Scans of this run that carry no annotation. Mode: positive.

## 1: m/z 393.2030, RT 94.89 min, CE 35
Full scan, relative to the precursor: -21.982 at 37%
163.0092 9
203.1083 15
215.0705 12
226.0719 11
352.1414 9
357.2493 9
365.1577 29
374.3529 24
375.2770 100
378.1862 78

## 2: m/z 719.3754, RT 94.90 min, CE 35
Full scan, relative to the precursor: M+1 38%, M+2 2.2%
469.2849 36
470.1550 7
507.2866 100
508.2798 18
537.4373 3
619.7092 5
633.8181 3
689.6663 5
701.4050 11
702.5490 10

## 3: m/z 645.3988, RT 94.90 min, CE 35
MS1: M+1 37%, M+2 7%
269.2675 19
305.3041 13
323.2850 16
341.3408 33
359.3375 28
395.2626 22
415.3911 27
433.3210 40
609.4685 57
627.4577 100

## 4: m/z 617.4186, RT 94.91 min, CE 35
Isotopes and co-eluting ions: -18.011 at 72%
221.1825 12
365.4277 9
377.2673 7
431.3691 24
499.3149 9
559.3557 15
581.4974 8
582.5065 12
599.5002 100
600.4985 41

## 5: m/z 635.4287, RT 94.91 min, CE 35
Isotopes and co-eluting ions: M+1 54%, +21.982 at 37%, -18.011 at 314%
221.2021 5
309.3000 6
573.0005 4
575.5405 5
588.8450 5
598.5771 7
615.9695 6
616.7436 43
617.4489 100
618.3396 26

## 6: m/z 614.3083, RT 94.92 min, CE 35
362.3771 13
441.3300 12
493.2947 11
553.3647 15
554.4340 14
567.5169 13
577.6558 12
595.5827 100
596.5873 54
597.3580 19

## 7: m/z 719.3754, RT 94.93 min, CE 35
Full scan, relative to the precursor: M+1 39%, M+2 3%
469.2971 32
507.2939 100
508.3790 21
564.9631 5
575.4519 3
589.4540 3
615.5336 4
674.0230 6
701.5247 9
702.6728 6

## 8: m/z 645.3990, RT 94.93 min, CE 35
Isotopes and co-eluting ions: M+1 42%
269.2222 22
323.3071 23
341.2991 29
359.3063 22
395.3032 29
415.3140 23
433.3430 38
609.5670 72
626.7503 27
627.4798 100

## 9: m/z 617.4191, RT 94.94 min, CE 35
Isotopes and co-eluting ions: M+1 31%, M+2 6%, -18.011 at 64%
221.0957 14
225.1720 10
287.2958 8
311.2848 8
431.4384 15
559.6041 9
581.4368 18
582.3643 11
599.4659 100
600.4962 45

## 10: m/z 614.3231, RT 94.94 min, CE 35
325.3428 14
338.2343 15
475.1255 16
553.4170 48
557.1169 15
567.5451 31
568.8293 14
595.5078 100
596.4622 59
597.3282 33

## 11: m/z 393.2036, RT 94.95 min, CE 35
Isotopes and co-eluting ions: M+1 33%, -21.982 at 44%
215.1115 9
295.2556 10
335.3483 18
347.3723 10
351.3511 12
352.1918 12
365.3241 12
374.4247 44
375.2760 76
378.2865 100

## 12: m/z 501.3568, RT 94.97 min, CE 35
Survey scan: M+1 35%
149.0003 16
159.0896 20
195.0953 27
215.2385 17
269.1804 20
391.3825 47
409.3858 100
427.4379 34
445.3518 23
483.4308 99

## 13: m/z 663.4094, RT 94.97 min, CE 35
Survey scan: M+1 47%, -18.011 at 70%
267.2083 20
501.8654 21
551.1804 57
606.7708 47
607.4525 100
608.2797 24
609.5615 20
627.6450 23
645.8490 82
646.6286 41

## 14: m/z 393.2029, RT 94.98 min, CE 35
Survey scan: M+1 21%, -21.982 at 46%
155.0098 17
253.0594 13
295.3287 10
335.3187 15
337.2941 10
347.2616 13
365.3699 12
374.3048 46
375.3539 100
378.3440 83

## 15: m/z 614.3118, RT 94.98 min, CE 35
385.9630 14
453.3937 18
479.6640 14
529.4689 14
539.4800 20
553.3223 50
554.4963 14
595.4377 100
596.4746 100
597.4084 30

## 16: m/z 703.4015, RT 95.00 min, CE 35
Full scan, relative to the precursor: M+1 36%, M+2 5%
453.2972 28
454.3805 6
491.3857 100
492.4260 23
686.3569 3

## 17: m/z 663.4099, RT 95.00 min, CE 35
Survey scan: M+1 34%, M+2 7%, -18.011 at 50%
501.4080 26
502.5080 44
551.4418 50
552.3915 58
605.5673 19
607.2582 100
608.3511 52
628.4201 30
645.7835 81
646.6315 65

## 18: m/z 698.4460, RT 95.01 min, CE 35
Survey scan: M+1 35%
331.9344 29
333.0825 32
502.4931 39
573.6023 31
587.6078 100
640.9370 33
646.2861 36
654.5197 30
681.5936 58
682.4861 52

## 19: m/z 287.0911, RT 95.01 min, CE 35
200.9867 3
202.1375 5
203.0005 100

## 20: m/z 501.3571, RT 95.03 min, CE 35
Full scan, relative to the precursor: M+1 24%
159.1003 15
177.1750 11
195.1108 24
215.1546 15
269.2432 14
391.3529 28
409.4187 86
427.4313 32
465.4989 12
483.4166 100

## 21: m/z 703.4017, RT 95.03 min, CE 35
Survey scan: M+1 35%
453.2957 30
454.4048 6
491.3662 100
492.4532 26

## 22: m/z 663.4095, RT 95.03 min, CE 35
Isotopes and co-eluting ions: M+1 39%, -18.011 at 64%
332.9564 19
338.9423 20
501.9879 25
520.4835 27
552.3061 19
606.7192 43
607.4600 80
608.3848 60
645.4537 40
646.4251 100

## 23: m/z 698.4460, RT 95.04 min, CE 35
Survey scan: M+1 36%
333.3505 53
447.4153 32
502.2913 46
574.4724 31
587.6151 100
588.4066 39
623.5195 35
646.7624 55
681.6454 95
682.4610 54

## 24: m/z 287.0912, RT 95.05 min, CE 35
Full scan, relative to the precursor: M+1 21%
200.9924 3
202.0243 3
203.0239 100

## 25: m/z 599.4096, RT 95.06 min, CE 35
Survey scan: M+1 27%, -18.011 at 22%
221.1145 44
299.2875 11
391.2296 31
419.3132 20
507.4206 73
515.5540 14
541.4414 13
563.3958 21
580.5418 23
581.5481 100

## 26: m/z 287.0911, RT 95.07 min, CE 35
202.1460 4
203.0030 100

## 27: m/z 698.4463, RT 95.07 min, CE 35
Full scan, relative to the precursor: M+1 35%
333.3260 31
389.3636 19
469.4610 24
502.4861 31
573.5741 33
574.5091 28
587.4846 100
588.6430 34
601.5994 27
681.6327 50

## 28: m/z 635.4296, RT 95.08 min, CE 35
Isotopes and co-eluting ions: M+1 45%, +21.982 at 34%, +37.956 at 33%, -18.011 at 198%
365.4312 7
425.3552 19
482.5586 8
574.5864 8
577.4345 23
591.6673 15
599.2957 10
617.5037 55
618.4273 100
619.5101 43

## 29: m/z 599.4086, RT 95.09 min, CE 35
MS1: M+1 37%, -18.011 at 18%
221.1458 33
247.1536 10
387.3212 10
391.3561 20
419.4208 15
431.3401 14
507.4890 46
563.5098 15
580.7087 16
581.4880 100

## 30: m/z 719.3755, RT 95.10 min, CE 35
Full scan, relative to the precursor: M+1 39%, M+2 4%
471.3077 10
491.2760 30
507.3956 34
508.3779 28
509.3621 8
594.5985 12
647.1909 7
659.7626 10
702.6082 48
703.5602 100

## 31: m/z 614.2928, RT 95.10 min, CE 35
327.3439 15
443.3951 15
513.5391 14
553.3744 60
554.4352 15
555.4251 14
567.4948 25
595.4849 100
596.4494 63
597.3885 17

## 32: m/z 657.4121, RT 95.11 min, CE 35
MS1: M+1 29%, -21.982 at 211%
459.4252 4
493.4500 8
507.2610 5
551.4668 17
565.4951 22
581.5499 10
599.4844 100
638.5574 5
639.5494 16

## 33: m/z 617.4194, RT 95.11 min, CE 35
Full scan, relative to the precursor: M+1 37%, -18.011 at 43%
221.1949 11
414.4310 14
432.3387 11
490.5494 9
559.8760 8
560.7396 8
574.4742 9
582.6387 20
600.5274 100
601.4677 32

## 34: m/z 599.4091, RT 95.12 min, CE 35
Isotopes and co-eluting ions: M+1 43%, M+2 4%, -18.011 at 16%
221.2106 50
299.2751 12
391.3297 23
419.2993 16
431.3280 15
507.4384 58
515.4568 13
563.5684 19
580.6709 32
581.5072 100

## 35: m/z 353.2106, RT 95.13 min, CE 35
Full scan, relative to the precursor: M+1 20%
149.0938 37
191.1401 37
203.1868 76
253.2377 41
255.1290 100
269.1901 48
271.2367 31
279.2375 21
297.1945 25
335.2279 96

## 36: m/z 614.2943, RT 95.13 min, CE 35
327.3109 38
411.3608 19
521.3317 16
546.4045 38
553.3392 76
554.4443 25
567.7073 23
577.4261 16
595.3943 100
596.4273 57

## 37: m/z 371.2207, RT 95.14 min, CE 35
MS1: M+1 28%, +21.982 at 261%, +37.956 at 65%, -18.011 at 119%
148.9241 11
165.1219 14
205.1258 6
215.1959 6
255.1832 8
269.0960 6
271.1945 13
297.1650 7
353.2567 93
355.0904 100

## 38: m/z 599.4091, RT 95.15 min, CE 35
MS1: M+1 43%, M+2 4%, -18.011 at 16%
221.1213 35
391.4261 25
419.2952 16
431.3944 12
507.4274 53
508.4905 18
515.4744 19
563.5085 12
581.4877 100
582.6232 58

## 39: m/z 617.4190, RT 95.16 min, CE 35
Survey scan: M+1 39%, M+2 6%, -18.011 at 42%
221.1839 10
225.1786 10
233.1414 8
311.2505 8
377.2862 12
431.3845 29
559.5243 21
581.5148 24
598.8766 52
599.6254 100

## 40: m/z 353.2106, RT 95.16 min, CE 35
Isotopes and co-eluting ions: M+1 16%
149.0912 36
151.0682 15
191.1426 29
203.1559 78
253.2118 42
255.1247 100
269.2562 43
271.2395 27
297.1277 27
335.2408 74

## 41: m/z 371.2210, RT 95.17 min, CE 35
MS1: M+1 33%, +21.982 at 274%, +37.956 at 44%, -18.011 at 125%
149.0605 8
165.0461 12
188.9052 6
203.0791 10
253.2465 6
269.1827 7
271.3381 9
335.1039 7
353.3638 100
355.1827 70

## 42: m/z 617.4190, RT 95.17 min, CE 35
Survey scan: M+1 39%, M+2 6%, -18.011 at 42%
209.1451 9
221.1633 13
360.4427 11
365.3593 10
432.4722 19
573.0469 9
582.3973 32
583.4569 16
600.4438 100
601.5377 37

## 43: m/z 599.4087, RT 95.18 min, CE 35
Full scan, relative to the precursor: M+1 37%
221.0945 39
391.1802 23
419.4248 18
431.3348 14
507.3655 45
508.5040 27
515.5034 20
563.4629 10
581.4691 100
582.5191 44

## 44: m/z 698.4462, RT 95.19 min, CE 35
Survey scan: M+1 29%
363.3730 20
511.9111 23
600.7042 36
645.7653 26
652.3306 37
653.5112 25
655.6738 23
679.5162 64
680.6199 100
688.7849 23

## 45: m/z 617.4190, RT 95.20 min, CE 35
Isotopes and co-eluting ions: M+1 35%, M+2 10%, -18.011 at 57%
221.2333 8
233.2888 7
311.2748 7
377.3215 9
431.5068 18
525.4887 7
559.5172 15
581.4852 18
598.7420 31
599.6071 100

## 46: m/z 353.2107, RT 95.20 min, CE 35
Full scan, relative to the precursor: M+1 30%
149.0415 35
151.1210 12
191.1570 24
203.1240 67
253.1802 33
255.1500 100
269.1742 35
271.1752 20
297.1647 19
335.2339 70

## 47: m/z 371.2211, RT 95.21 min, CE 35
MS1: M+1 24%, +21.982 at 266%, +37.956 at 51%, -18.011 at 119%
149.0802 9
165.0599 16
203.1276 9
253.1545 6
255.2032 7
271.2003 11
325.3919 6
352.3718 19
353.2474 100
355.1729 55

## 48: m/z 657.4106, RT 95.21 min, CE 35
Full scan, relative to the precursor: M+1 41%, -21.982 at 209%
493.3704 6
507.4492 7
551.4866 17
565.5196 21
581.5491 11
599.5081 100
638.9536 5
639.6054 14

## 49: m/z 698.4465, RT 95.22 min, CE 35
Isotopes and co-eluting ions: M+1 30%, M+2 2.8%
366.7446 15
501.5956 100
509.9686 17
557.8330 18
585.4685 18
599.7745 14
641.5518 20
663.6473 22
679.5063 32
680.2227 61

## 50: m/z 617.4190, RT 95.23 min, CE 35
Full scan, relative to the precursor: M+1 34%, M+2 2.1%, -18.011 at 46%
221.1520 11
225.1096 6
261.2532 6
377.2532 10
391.3218 9
431.4000 22
559.5468 12
581.5789 12
598.6424 33
599.5152 100

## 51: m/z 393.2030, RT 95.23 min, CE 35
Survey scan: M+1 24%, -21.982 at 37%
189.0728 5
190.0451 6
203.0812 9
226.1373 11
348.3152 11
365.3239 6
375.2431 33
376.3372 22
378.1997 100
379.2487 37

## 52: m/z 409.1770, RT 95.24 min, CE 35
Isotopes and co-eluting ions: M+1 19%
225.2019 7
291.2411 8
349.3586 14
351.1869 31
367.2614 8
373.3106 8
377.3465 11
380.3357 9
390.4198 100
391.2934 89

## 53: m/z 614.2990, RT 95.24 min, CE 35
327.3527 14
365.0463 11
457.1512 13
463.4164 14
553.4142 36
568.6265 16
577.5408 12
595.4382 100
596.2969 43
597.3751 15

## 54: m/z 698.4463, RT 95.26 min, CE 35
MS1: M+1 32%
202.1724 15
403.4257 16
501.4324 84
530.3040 13
564.5665 16
569.2808 13
645.4676 17
662.0112 17
679.7202 100
680.6859 50

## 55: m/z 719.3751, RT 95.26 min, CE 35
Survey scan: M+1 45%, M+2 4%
339.1087 24
469.4322 66
492.4011 25
494.4874 44
507.3687 66
584.5217 28
626.6010 28
674.3799 40
700.5429 100
701.5226 88

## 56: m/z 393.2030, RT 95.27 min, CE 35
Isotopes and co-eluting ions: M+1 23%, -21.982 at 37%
190.1755 7
203.0515 7
226.0436 8
348.3388 6
365.1741 5
366.2239 4
375.2723 31
376.2157 10
378.2214 100
379.3122 36

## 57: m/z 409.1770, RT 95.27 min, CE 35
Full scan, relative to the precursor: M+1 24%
163.0355 7
279.1852 7
283.1435 6
283.9379 9
351.2657 11
362.2481 8
377.1344 10
390.3338 100
391.3844 83
400.1251 6

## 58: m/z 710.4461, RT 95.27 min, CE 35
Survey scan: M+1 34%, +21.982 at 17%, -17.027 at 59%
373.3146 19
515.7338 30
590.3712 23
661.4675 18
664.3727 100
665.5296 19
683.7025 17
691.6580 34
692.4117 45
693.5177 44

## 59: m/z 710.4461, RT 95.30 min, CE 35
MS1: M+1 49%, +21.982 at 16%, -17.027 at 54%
526.2831 25
541.6300 25
618.5024 23
651.1233 23
663.6608 29
664.5327 86
665.6850 63
689.4902 26
691.4598 30
692.5257 100

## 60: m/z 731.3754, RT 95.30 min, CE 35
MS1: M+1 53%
407.4520 20
481.2595 51
491.4502 19
507.3406 100
575.5530 17
619.0268 21
684.7410 26
694.8215 16
712.5995 76
713.5510 68

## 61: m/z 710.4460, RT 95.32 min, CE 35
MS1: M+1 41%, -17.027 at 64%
313.1494 27
408.2764 31
597.5480 46
608.3463 45
650.6089 30
664.3510 100
665.5816 39
691.6467 96
692.3715 81
692.9775 25

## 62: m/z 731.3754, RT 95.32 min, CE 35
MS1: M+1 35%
481.4086 46
491.4976 11
507.3873 100
559.6626 18
561.6514 13
655.4838 12
668.3329 10
685.5561 26
712.4215 49
713.5579 46

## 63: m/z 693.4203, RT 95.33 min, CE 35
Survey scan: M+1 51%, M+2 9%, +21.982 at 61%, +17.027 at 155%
305.2876 22
519.3384 27
520.3809 35
521.4502 13
592.6998 13
633.7541 12
647.5253 21
657.5602 11
674.2297 20
675.2452 100

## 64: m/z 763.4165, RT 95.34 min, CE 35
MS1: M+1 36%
575.4127 26
583.5398 33
593.4102 19
601.3030 21
629.3632 18
684.4875 36
696.1046 18
743.7022 20
744.8470 32
745.6127 100

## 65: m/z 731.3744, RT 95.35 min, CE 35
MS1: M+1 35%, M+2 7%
405.3504 21
481.4456 46
507.2267 100
559.5497 20
569.8795 19
684.3414 28
685.5131 25
695.4597 20
712.4343 31
713.5284 24

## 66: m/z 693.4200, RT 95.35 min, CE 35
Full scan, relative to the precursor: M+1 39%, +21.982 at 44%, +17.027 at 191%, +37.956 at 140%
511.4621 24
519.3905 17
520.4396 100
521.4039 26
595.5661 25
633.5928 19
635.0733 17
647.2939 34
674.5156 51
675.6088 31

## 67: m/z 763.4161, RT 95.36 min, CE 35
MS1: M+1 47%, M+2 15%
425.2664 18
447.7314 20
451.2052 25
459.0439 23
465.2523 17
509.5117 28
604.9799 19
651.0244 21
727.4965 21
745.3950 100

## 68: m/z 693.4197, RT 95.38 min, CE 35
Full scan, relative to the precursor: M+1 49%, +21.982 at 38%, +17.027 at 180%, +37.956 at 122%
341.2903 23
414.3688 19
519.6248 39
520.4830 27
521.4372 37
595.5856 21
621.7631 17
633.6165 16
657.2062 18
675.4180 100

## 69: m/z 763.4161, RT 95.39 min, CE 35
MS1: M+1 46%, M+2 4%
413.4077 18
561.3976 18
593.6517 26
607.7663 21
621.8635 14
700.9553 17
703.5432 38
717.6080 20
744.5706 29
745.5303 100

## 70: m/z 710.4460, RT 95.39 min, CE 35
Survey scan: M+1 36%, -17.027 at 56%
425.4510 37
456.4715 30
522.4999 38
525.3078 37
527.9952 33
539.0602 59
665.5263 47
683.6197 30
692.7129 32
693.6030 100

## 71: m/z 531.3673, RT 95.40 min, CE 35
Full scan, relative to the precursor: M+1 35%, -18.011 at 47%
259.1312 4
279.2205 6
323.3189 6
351.3026 10
377.3893 5
439.5024 6
457.3805 12
473.3729 6
495.5624 9
513.3203 100

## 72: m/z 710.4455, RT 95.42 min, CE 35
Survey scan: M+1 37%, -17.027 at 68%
379.3815 41
423.1040 37
470.5267 50
543.6312 41
635.6229 33
643.4277 44
665.3353 40
683.4290 34
692.5620 86
693.5184 100

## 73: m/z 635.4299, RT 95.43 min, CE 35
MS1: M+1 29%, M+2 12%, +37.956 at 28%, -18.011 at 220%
313.3112 10
533.2838 9
563.1571 9
575.4313 16
589.5271 10
598.5250 22
599.2927 10
616.4335 79
617.3343 100
618.3156 14

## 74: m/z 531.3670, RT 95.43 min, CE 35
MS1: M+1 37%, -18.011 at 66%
363.3752 7
387.3372 7
405.3538 6
447.3848 7
457.3740 14
485.4481 8
495.2769 8
501.4313 6
512.5880 9
513.5178 100

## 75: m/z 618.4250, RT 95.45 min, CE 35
221.0351 12
225.2527 11
233.1584 10
431.4297 23
432.4022 11
490.4531 9
581.6429 22
582.5792 29
599.5130 100
600.4632 53

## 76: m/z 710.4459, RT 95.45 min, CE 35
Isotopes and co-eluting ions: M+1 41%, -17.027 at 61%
425.1556 47
436.0749 25
511.5688 23
537.5090 26
545.8378 22
651.4911 26
665.2087 34
666.0588 28
692.5063 21
693.4739 100

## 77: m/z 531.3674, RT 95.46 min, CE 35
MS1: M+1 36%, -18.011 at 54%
279.1054 14
307.2038 9
403.4430 11
421.6729 19
439.3379 12
457.3539 14
473.5130 11
495.3324 10
512.7524 20
513.5535 100

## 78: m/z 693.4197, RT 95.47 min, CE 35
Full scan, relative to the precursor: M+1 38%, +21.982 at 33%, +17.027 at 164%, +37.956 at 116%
336.1609 23
482.9714 26
511.6156 31
521.1014 29
529.4522 31
599.4634 38
662.8427 41
663.6921 30
675.6083 100
676.6011 94

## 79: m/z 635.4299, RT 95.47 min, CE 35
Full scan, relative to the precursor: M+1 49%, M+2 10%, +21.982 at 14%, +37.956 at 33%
275.0748 10
389.7455 11
421.8038 11
465.5459 8
575.4711 9
598.3732 12
599.4532 12
616.4297 82
617.4530 100
618.4717 13

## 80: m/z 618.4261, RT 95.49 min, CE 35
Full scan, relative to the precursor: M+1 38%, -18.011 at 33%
221.1709 11
233.2046 13
365.3633 9
431.3910 19
525.4190 11
559.4373 12
581.4363 12
582.5476 26
599.5298 100
600.4583 37

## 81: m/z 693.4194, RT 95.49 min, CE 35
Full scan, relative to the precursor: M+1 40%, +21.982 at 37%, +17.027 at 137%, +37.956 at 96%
413.4917 32
506.2180 23
521.4310 56
538.2872 21
543.4136 28
595.7233 26
657.4651 24
663.3731 48
675.6652 100
676.6053 89

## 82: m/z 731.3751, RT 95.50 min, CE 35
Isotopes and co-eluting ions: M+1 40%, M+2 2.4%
263.1328 8
481.2452 44
482.1454 10
507.2343 100
508.2850 24
547.3012 13
687.3361 6
711.5079 7
713.4417 36
714.4665 14

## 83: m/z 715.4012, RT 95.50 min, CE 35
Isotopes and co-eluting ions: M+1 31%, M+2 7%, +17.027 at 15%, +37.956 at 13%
465.3792 24
491.3401 100

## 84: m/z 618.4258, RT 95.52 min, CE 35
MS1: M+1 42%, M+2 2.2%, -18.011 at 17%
209.1970 12
221.1278 21
233.1358 14
391.4396 12
431.3910 32
559.5323 12
581.6580 19
582.5637 46
599.4791 100
600.4641 58

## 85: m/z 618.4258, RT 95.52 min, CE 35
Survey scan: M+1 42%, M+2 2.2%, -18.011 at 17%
233.0614 24
255.2763 25
365.3412 20
383.3094 25
414.4436 20
432.3718 20
490.3925 26
582.4610 79
600.4741 100
601.4958 28

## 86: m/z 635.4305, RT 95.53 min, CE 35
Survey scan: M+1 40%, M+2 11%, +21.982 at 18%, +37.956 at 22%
368.8658 9
429.0769 8
488.6758 8
505.5644 7
575.5502 12
577.4002 8
598.6419 16
599.5787 21
616.4301 96
617.4017 100

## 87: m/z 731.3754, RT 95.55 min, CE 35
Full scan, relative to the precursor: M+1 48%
474.4903 13
481.3624 37
507.3294 100
508.3039 35
559.4522 11
667.2418 11
687.5128 15
713.4921 27
714.3717 18
722.8990 10

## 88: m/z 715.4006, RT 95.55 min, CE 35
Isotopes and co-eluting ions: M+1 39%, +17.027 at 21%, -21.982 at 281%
465.3532 26
491.3636 100

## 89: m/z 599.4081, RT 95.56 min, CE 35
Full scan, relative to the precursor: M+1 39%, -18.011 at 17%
221.1882 22
311.3218 12
390.1488 15
411.2059 12
508.3244 46
509.5805 13
564.4630 12
565.5289 12
582.4684 100
583.4515 64

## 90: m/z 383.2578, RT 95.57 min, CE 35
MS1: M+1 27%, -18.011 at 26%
175.0930 21
203.1750 19
209.1137 22
221.1564 81
287.2552 20
299.3033 31
303.3145 18
309.2255 18
337.2278 24
365.2766 100

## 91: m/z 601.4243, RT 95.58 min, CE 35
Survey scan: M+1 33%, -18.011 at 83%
221.1674 35
411.2971 16
508.5401 41
509.4634 18
516.4749 16
557.3412 15
564.5616 21
565.4821 18
582.4853 100
583.4451 100

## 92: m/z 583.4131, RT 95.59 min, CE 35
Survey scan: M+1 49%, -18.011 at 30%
221.0872 11
343.3007 10
397.2950 7
473.5179 8
485.4199 8
491.5965 34
509.4335 7
547.4246 11
564.6888 36
565.4603 100

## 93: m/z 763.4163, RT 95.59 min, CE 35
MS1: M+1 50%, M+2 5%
363.2380 34
511.0892 27
541.4185 24
580.7668 32
592.6878 33
659.7765 32
703.9230 26
719.7492 100
746.0197 55
746.7227 84

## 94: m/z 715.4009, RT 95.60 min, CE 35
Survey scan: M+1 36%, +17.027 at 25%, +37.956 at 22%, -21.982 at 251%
465.3113 25
491.4152 100

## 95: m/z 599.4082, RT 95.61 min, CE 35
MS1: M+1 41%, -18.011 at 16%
221.0613 29
392.3961 15
393.3837 14
411.2393 13
420.3893 14
508.3859 34
564.5635 18
565.5864 15
582.5073 100
583.5323 73

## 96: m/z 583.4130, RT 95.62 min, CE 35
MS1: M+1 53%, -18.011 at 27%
221.1597 9
247.2377 7
357.3360 7
375.1181 7
491.4485 23
509.4416 11
527.4222 7
547.4557 19
564.5590 17
565.4493 100

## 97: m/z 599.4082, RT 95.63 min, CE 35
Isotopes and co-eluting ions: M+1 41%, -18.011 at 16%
221.0665 40
391.3725 19
431.3349 14
507.4456 61
508.4382 23
515.5139 15
541.6037 13
563.4239 18
581.4219 100
582.4483 49

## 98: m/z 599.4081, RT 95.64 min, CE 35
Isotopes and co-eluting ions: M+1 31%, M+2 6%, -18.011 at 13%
221.1397 41
299.2997 15
377.4496 18
391.3080 14
431.3655 12
507.4577 63
543.5612 14
563.4293 20
580.9060 41
581.5389 100

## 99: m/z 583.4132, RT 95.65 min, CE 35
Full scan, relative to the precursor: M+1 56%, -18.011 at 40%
221.2317 13
233.2169 8
287.3225 8
397.4558 9
491.3617 35
509.4105 11
527.3514 9
547.3845 15
564.5640 25
565.4809 100

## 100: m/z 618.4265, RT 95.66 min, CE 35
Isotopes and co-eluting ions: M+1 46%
221.2344 23
233.2546 17
271.2359 21
384.3600 21
415.4306 19
491.4609 21
561.6074 23
583.3749 89
601.4642 100
602.4194 30

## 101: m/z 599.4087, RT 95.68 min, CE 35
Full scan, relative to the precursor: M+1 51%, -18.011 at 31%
221.1709 34
281.2265 12
365.3542 11
377.3566 14
391.2331 21
419.3332 11
431.4343 16
507.3608 52
563.3904 13
581.3937 100

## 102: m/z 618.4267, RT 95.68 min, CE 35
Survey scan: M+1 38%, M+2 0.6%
221.2411 19
233.2337 21
255.2235 23
271.2001 28
415.4637 25
491.5096 29
561.4568 33
583.4042 90
601.4747 100
602.4861 29

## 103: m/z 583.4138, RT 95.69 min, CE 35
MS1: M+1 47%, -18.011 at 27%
221.1210 13
491.4216 25
492.4496 11
509.4456 10
525.4468 13
547.4868 15
548.5934 11
565.4536 100
566.5234 72
567.4982 10

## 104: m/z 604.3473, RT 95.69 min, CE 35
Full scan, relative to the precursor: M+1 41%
351.4312 21
369.3513 49
387.2484 100
405.3974 99
413.2708 19
417.2531 20
423.2891 60
545.4683 23
585.3892 87
586.5123 59

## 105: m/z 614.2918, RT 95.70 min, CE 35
324.9342 10
327.2805 11
333.4135 13
440.2099 12
539.3561 11
553.1434 20
567.8112 17
595.4441 100
596.4294 45
597.4007 16

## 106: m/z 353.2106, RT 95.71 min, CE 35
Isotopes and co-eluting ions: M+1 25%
149.0326 40
163.1642 15
191.1337 26
203.0670 77
253.1936 44
255.1295 100
269.1854 42
271.2195 29
297.0976 21
335.1522 63

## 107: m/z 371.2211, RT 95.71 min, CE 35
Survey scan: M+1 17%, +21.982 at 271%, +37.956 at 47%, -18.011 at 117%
149.1256 8
151.1073 9
165.1288 21
203.1724 14
271.2625 13
296.9526 14
335.2633 8
352.4084 38
353.2994 100
355.0280 73

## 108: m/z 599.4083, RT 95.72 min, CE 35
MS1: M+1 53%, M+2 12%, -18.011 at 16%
209.2125 12
221.0951 33
233.1738 14
391.3000 17
419.4474 14
431.4194 13
507.4911 64
563.3644 25
580.4907 16
581.4717 100

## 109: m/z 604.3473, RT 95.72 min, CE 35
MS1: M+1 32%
293.1606 14
351.2192 31
369.3436 66
387.2983 78
405.2654 100
423.3171 63
513.1804 14
573.2448 14
585.4304 89
586.6231 76

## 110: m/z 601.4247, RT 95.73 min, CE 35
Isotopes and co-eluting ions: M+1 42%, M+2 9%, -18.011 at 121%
220.9423 10
277.2277 10
361.4023 9
509.3788 14
557.4007 10
565.3673 24
566.4669 15
582.8768 14
583.5670 100
584.5037 41

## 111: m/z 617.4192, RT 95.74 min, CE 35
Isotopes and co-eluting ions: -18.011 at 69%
221.1010 15
377.3812 9
431.4110 23
524.4855 9
525.5876 8
559.5045 15
580.4009 8
581.5909 13
598.6284 37
599.4877 100

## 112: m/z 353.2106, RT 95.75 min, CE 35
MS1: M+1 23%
149.1001 36
151.1066 15
191.1561 29
203.1149 73
253.2076 41
255.1002 100
269.1393 46
271.1575 25
297.2108 21
335.1790 66

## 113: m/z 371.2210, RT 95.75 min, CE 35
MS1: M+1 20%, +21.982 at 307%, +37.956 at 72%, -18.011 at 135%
149.0508 9
165.1621 10
191.2343 7
205.2231 8
253.2480 8
255.1374 8
269.1191 7
271.2596 8
353.2511 98
354.9998 100

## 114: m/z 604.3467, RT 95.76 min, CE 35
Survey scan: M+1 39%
369.4088 50
387.3008 88
405.2374 71
423.2744 77
543.7833 20
545.3705 28
557.3143 21
567.5966 25
585.4484 100
586.4310 48

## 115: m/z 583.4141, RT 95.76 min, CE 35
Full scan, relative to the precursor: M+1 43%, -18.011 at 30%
221.2421 11
233.0502 8
301.2740 9
375.3933 9
491.4599 35
509.4783 10
547.4519 9
548.4269 8
565.4984 100
566.4933 62

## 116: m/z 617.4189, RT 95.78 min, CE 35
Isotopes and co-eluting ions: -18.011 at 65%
221.1806 8
233.2770 7
299.2958 8
377.3113 9
431.4050 24
523.9720 7
559.5770 11
581.4169 15
598.4747 25
599.5956 100

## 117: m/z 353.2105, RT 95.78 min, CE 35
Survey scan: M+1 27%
149.0248 38
163.0889 13
191.1649 33
203.1109 74
253.1826 35
255.1917 100
269.1983 44
271.1752 24
297.0974 24
335.3766 76

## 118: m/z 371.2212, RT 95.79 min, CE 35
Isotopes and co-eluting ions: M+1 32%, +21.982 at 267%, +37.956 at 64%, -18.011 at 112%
132.9601 6
165.0836 9
191.1215 5
203.1923 6
255.1497 6
271.2607 10
335.2192 5
352.4171 25
353.2938 65
355.1024 100

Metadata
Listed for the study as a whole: Petroselinum crispum, blank sample
Instrument: LTQ-FT (Thermo Fisher Scientific)
Sample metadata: cultivar: Paramount; tissue: shoot; organism: Petroselinum crispum; treatment: cultivation shelf grown
Data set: LC-MS analysis of parsley
